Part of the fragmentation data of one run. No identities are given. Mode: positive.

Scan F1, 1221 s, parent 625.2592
274.2941 (26), 503.2687 (21), 538.2758 (32), 565.2382 (54), 566.2401 (57), 566.3120 (21), 607.2532 (52), 608.2314 (32), 625.2648 (999)

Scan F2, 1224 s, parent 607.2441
547.2308 (999)

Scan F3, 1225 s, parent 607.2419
547.2299 (999)

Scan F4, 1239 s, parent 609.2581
531.2449 (128), 548.2460 (62), 550.2577 (48), 559.2302 (149), 591.2576 (999), 592.2672 (366)

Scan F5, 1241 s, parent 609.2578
531.2350 (147), 559.2349 (111), 591.2623 (999), 592.2598 (432), 592.4082 (66), 593.2811 (47)

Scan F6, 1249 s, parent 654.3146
481.4364 (52), 520.9142 (50), 581.2474 (196), 582.2252 (117), 637.3050 (999), 638.3136 (360), 639.3181 (92)

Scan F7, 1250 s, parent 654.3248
412.3752 (48), 470.2811 (49), 581.2343 (257), 582.2526 (118), 637.2990 (999), 637.6154 (46), 638.3109 (328), 639.3015 (49), 639.3812 (46)

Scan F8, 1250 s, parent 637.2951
269.2252 (35), 393.0822 (41), 525.1776 (54), 526.1954 (50), 581.2421 (779), 582.2371 (240), 582.3483 (96), 583.2584 (39), 627.8307 (33), 637.3043 (999)

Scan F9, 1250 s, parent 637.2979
295.1000 (30), 337.0153 (51), 393.0643 (59), 468.3602 (34), 525.1819 (59), 575.4500 (31), 581.2437 (633), 581.5555 (36), 582.2515 (194), 582.4728 (34), 583.2374 (75), 583.3273 (45), 609.8416 (32), 637.3059 (999)

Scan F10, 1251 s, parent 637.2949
393.1007 (89), 525.1796 (157), 526.1921 (73), 581.2441 (999), 581.4356 (64), 582.2421 (358), 582.3385 (88), 583.2517 (53)

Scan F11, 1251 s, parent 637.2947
337.0132 (46), 525.1777 (82), 581.2363 (763), 582.2386 (265), 583.1841 (37), 627.3040 (39), 637.3015 (999)

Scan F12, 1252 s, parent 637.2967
393.0786 (118), 449.1225 (58), 525.1855 (161), 525.2935 (64), 581.2448 (999), 582.2371 (265), 582.3501 (142), 583.2478 (63)

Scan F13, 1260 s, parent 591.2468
163.1650 (43), 591.2536 (999)

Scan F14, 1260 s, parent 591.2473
277.2018 (999), 560.1734 (720)

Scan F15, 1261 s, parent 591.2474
591.2624 (999), 591.4628 (39)

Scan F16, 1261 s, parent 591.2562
313.2764 (59), 531.2492 (40), 537.4361 (41), 591.2616 (999)

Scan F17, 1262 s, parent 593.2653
533.3096 (29), 591.2620 (169), 593.2726 (999)

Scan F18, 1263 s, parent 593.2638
533.2383 (228), 591.2694 (999)

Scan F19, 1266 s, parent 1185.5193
586.0669 (34), 591.2676 (30), 593.2762 (999), 593.4245 (61), 593.5514 (43), 594.2774 (417), 594.4217 (51), 595.2798 (113), 595.3754 (46)

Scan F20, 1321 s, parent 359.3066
67.0520 (236), 69.0705 (130), 71.0849 (999), 72.1018 (63), 75.0421 (65), 81.0703 (359), 83.0470 (79), 83.0858 (348), 85.1010 (795), 86.1051 (84), 95.0849 (815), 97.1015 (284), 99.1117 (106), 101.0562 (54), 109.0997 (362), 111.1170 (175), 113.1301 (77), 123.1197 (177), 125.1397 (47), 137.1334 (158), 156.1932 (48), 178.1655 (51), 193.1855 (57), 262.7614 (67), 267.2702 (199), 268.2653 (56), 285.2807 (73), 341.3046 (226), 342.3051 (60)

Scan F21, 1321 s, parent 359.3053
57.0688 (41), 67.0568 (152), 69.0695 (185), 71.0853 (777), 75.0424 (125), 81.0699 (425), 83.0868 (236), 85.1012 (948), 86.1020 (93), 89.0589 (77), 95.0855 (999), 97.0996 (509), 98.1040 (38), 99.1157 (194), 103.0779 (39), 104.0776 (38), 109.1005 (545), 111.1184 (120), 113.1310 (56), 123.1159 (276), 124.1206 (41), 137.1319 (87), 138.1249 (37), 151.1561 (47), 165.1623 (41), 179.1778 (37), 249.2590 (43), 267.2647 (233), 267.3145 (53), 268.2818 (111), 285.2685 (96), 303.2781 (48), 341.3019 (139), 342.3169 (41)

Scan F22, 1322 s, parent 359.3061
57.0682 (42), 67.0539 (211), 69.0708 (150), 71.0848 (999), 72.0888 (52), 75.0458 (32), 81.0714 (372), 83.0451 (32), 83.0853 (251), 85.1017 (743), 86.1020 (51), 87.1083 (34), 89.0728 (42), 95.0863 (671), 97.1017 (332), 99.0846 (37), 99.1175 (169), 109.1006 (481), 110.1030 (38), 111.1173 (157), 123.1165 (147), 124.1201 (51), 127.1539 (62), 137.1302 (42), 149.1378 (32), 151.1544 (39), 215.1951 (33), 249.2581 (37), 267.2681 (259), 268.2837 (68), 285.2805 (105), 285.3205 (36), 341.3046 (172), 342.3133 (46)

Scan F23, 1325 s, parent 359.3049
57.0719 (62), 67.0553 (214), 68.0604 (53), 69.0721 (120), 71.0852 (999), 72.0902 (59), 79.0589 (59), 81.0693 (455), 82.0723 (39), 83.0850 (247), 85.0658 (39), 85.1004 (932), 86.1063 (100), 95.0855 (794), 96.0883 (97), 97.1008 (339), 99.0779 (53), 99.1164 (141), 109.1003 (385), 111.1177 (160), 113.1306 (144), 123.1164 (300), 125.1366 (63), 127.1443 (53), 135.1125 (48), 137.1361 (62), 141.1596 (43), 155.1759 (44), 179.1747 (46), 267.2667 (239), 268.2762 (47), 285.2874 (156), 341.3033 (181), 342.3189 (54)

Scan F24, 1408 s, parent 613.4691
81.0760 (68), 95.0890 (78), 135.1093 (54), 147.1082 (60), 173.1277 (54), 199.1801 (57), 203.1813 (61), 223.2082 (70), 229.1908 (64), 243.2006 (79), 259.2073 (114), 261.2256 (114), 285.2251 (63), 305.3015 (57), 333.2394 (115), 335.2689 (212), 336.2988 (60), 337.2696 (122), 347.2791 (53), 438.3508 (54), 521.4730 (53), 543.4007 (54), 595.4595 (77), 596.4739 (102), 613.4770 (999)

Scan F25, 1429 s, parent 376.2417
209.1266 (408), 292.2049 (605), 293.1927 (999), 294.2201 (353), 302.1906 (653), 303.2063 (448)

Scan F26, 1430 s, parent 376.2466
218.1386 (206), 292.1967 (225), 293.1860 (284), 294.1735 (183), 302.1851 (999), 358.2396 (193)

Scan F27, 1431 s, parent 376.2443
123.0567 (342), 292.2035 (867), 293.1840 (772), 293.2269 (405), 302.1888 (999), 303.1992 (367), 358.2407 (379)

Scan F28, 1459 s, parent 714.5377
209.1909 (59), 262.2568 (467), 263.2575 (97), 272.2573 (83), 280.2744 (62), 504.4766 (91), 516.4723 (510), 517.4864 (299), 518.4951 (111), 534.4902 (999), 534.6855 (83), 535.4955 (559), 536.4941 (91), 696.5398 (627), 697.5453 (287), 697.6427 (157), 698.5364 (82), 698.6198 (72)

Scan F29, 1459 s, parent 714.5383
95.0852 (44), 133.0994 (36), 173.0720 (35), 215.1865 (38), 224.9988 (39), 250.2470 (40), 262.2504 (524), 263.2562 (63), 272.2530 (93), 280.2605 (55), 504.4737 (126), 504.5405 (84), 505.4748 (42), 516.4778 (445), 517.4818 (202), 517.5460 (41), 518.4877 (119), 519.4944 (49), 519.5522 (35), 534.4854 (999), 535.4921 (232), 536.5453 (57), 607.5928 (39), 687.8237 (43), 696.5422 (539), 697.5406 (357), 697.7418 (37), 698.5482 (49)

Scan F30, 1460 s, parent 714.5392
245.2236 (75), 262.2548 (461), 263.2677 (98), 272.2593 (52), 280.2609 (107), 497.2823 (45), 504.4763 (129), 505.5143 (85), 506.4667 (45), 516.4771 (612), 516.5538 (118), 517.4824 (210), 518.4693 (104), 518.5091 (89), 519.5031 (60), 534.4869 (999), 535.4849 (366), 536.4946 (60), 536.6113 (55), 599.1255 (61), 696.5388 (836), 696.7779 (51), 697.5421 (269), 698.5615 (151)

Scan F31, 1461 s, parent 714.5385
262.2554 (579), 263.2558 (123), 272.2628 (170), 280.2536 (62), 504.4846 (143), 504.5930 (85), 505.4671 (142), 516.4777 (596), 517.4695 (277), 518.4740 (128), 534.4888 (999), 535.4958 (485), 535.6270 (48), 536.4800 (137), 660.9482 (54), 696.5392 (612), 697.5556 (530), 698.5325 (108), 699.5545 (51)

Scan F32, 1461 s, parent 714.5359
233.2196 (94), 250.2703 (45), 262.2535 (478), 262.3172 (47), 263.2498 (95), 272.2581 (94), 334.8638 (53), 442.3559 (55), 504.4699 (159), 505.4791 (53), 516.4779 (493), 517.4775 (298), 518.4872 (71), 534.4835 (999), 535.4899 (432), 536.4941 (48), 543.6765 (51), 663.7833 (45), 696.5370 (606), 697.5564 (160), 698.5181 (57)

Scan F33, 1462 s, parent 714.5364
233.2224 (46), 250.2558 (60), 254.2452 (57), 262.2549 (373), 263.2541 (82), 272.2635 (44), 504.4622 (96), 504.5892 (54), 505.4810 (44), 516.4732 (475), 516.5435 (179), 517.4785 (211), 518.4786 (82), 518.6071 (66), 534.4872 (999), 534.6714 (63), 535.4879 (251), 536.6348 (39), 696.5328 (400), 696.8722 (47), 697.5433 (215)

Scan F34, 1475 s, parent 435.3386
93.0700 (44), 107.0873 (74), 133.1006 (134), 134.0955 (39), 135.1144 (100), 161.0979 (122), 161.1364 (53), 179.1053 (999), 180.1149 (79), 180.1558 (41), 197.1200 (115), 376.2590 (51)

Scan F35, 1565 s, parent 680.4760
495.3183 (61), 551.3134 (97), 552.3083 (45), 607.3923 (435), 608.3931 (183), 663.4523 (999), 663.6209 (121), 664.4486 (527), 665.4651 (109)

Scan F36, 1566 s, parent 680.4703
551.3263 (41), 552.3282 (51), 607.3888 (451), 607.5046 (68), 608.3904 (114), 648.5615 (38), 663.4513 (999), 664.4551 (449), 664.5449 (123), 665.4720 (64)

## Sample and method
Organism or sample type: Eremophila oldfieldii
Acquired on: micrOTOF-Q II
Phylogenetic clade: h
Material: leaf extract
Setting: eremean
Title: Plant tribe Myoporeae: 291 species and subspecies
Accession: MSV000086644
